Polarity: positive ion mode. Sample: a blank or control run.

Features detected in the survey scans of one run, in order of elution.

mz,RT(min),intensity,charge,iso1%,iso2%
147.022,6.43,1.2e4,-,-,-
144.077,6.43,9.7e3,-,-,-
151.096,6.46,1.4e5,-,-,-
136.062,6.46,1.3e5,-,-,-
119.083,6.46,1.6e4,-,-,-
147.113,6.46,1.3e4,-,-,-
118.091,6.50,2.9e4,-,-,-
149.128,6.50,2.3e4,-,-,-
158.096,6.50,1.3e4,-,-,-
168.077,6.50,1.2e4,-,-,-
261.159,6.50,1.1e4,-,-,-
239.089,6.50,1.0e4,-,-,-
245.149,6.50,8.7e3,-,-,-
126.091,6.53,1.2e5,-,-,-
154.049,6.53,1.4e4,-,-,-
182.118,6.53,1.2e4,-,-,-
200.013,6.53,1.1e4,-,-,-
133.097,6.53,1.1e4,-,-,-
165.986,6.53,8.5e3,-,-,-
212.109,6.56,1.4e4,-,-,-
118.092,6.56,1.4e4,-,-,-
124.040,6.56,1.3e4,-,-,-
332.322,6.56,1.1e4,-,-,-
132.077,6.56,1.1e4,-,-,-
136.087,6.59,7.7e4,-,-,-
90.038,6.59,1.6e4,-,-,-
647.458,6.59,1.5e4,-,-,-
101.060,6.59,1.3e4,-,-,-
210.112,6.59,8.8e3,-,-,-
176.078,6.59,8.3e3,-,-,-
199.169,6.59,8.1e3,-,-,-
105.074,6.63,3.0e4,-,-,-
235.080,6.63,2.6e4,-,-,-
252.575,6.63,1.9e4,-,-,-
92.071,6.63,1.9e4,-,-,-
198.112,6.63,1.3e4,-,-,-
123.117,6.63,1.2e4,-,-,-
158.154,6.66,1.0e5,1,13,-
212.105,6.66,3.2e4,-,-,-
119.084,6.66,2.3e4,-,-,-
133.076,6.66,1.7e4,-,-,-
150.128,6.66,1.3e4,-,-,-
166.117,6.66,1.3e4,-,-,-
126.078,6.66,1.2e4,-,-,-
160.133,6.66,1.2e4,-,-,-
198.008,6.66,1.1e4,-,-,-
149.084,6.66,1.1e4,-,-,-
185.013,6.66,9.8e3,-,-,-
225.087,6.66,9.4e3,-,-,-
170.056,6.66,8.8e3,-,-,-
213.112,6.66,8.0e3,-,-,-
139.061,6.70,7.3e4,-,-,-
202.963,6.70,1.2e4,-,-,-
125.096,6.70,1.0e4,-,-,-
118.050,6.70,9.3e3,-,-,-
183.101,6.73,1.3e4,-,-,-
134.118,6.73,1.0e4,-,-,-
231.062,6.73,8.9e3,-,-,-
134.092,6.76,1.9e4,-,-,-
95.086,6.76,1.6e4,-,-,-
196.108,6.76,1.5e4,-,-,-
169.086,6.76,9.5e3,-,-,-
250.051,6.79,4.1e4,-,-,-
265.177,6.79,2.2e4,-,-,-
164.981,6.79,1.8e4,-,-,-
216.159,6.79,1.1e4,-,-,-
218.110,6.79,1.1e4,-,-,-
230.248,6.79,9.6e3,-,-,-
136.050,6.83,1.2e4,-,-,-
296.045,6.83,9.8e3,-,-,-
225.123,6.83,8.7e3,-,-,-
173.067,6.83,8.1e3,-,-,-
118.082,6.86,3.5e4,-,-,-
250.987,6.86,2.6e4,-,-,-
231.143,6.86,1.1e4,-,-,-
179.118,6.86,1.0e4,-,-,-
212.128,6.86,9.3e3,-,-,-
212.086,6.90,2.5e4,-,-,-
153.077,6.90,1.6e4,-,-,-
120.081,6.90,1.4e4,-,-,-
107.071,6.90,1.2e4,-,-,-
211.108,6.90,1.0e4,-,-,-
216.099,6.90,1.0e4,-,-,-
164.070,6.90,9.8e3,-,-,-
133.101,6.90,9.8e3,-,-,-
140.021,6.93,1.1e4,-,-,-
140.045,6.93,9.7e3,-,-,-
165.986,6.93,9.6e3,-,-,-
96.058,6.93,7.5e3,-,-,-
84.058,6.96,3.7e4,-,-,-
118.065,6.96,3.0e4,-,-,-
111.017,6.96,2.3e4,-,-,-
229.146,6.96,1.9e4,-,-,-
236.073,6.96,1.4e4,-,-,-
100.087,6.96,1.0e4,-,-,-
170.129,6.96,8.3e3,-,-,-
182.190,6.99,1.1e5,1,17,-
215.102,6.99,1.6e4,-,-,-
227.211,6.99,1.5e4,-,-,-
128.143,6.99,1.3e4,-,-,-
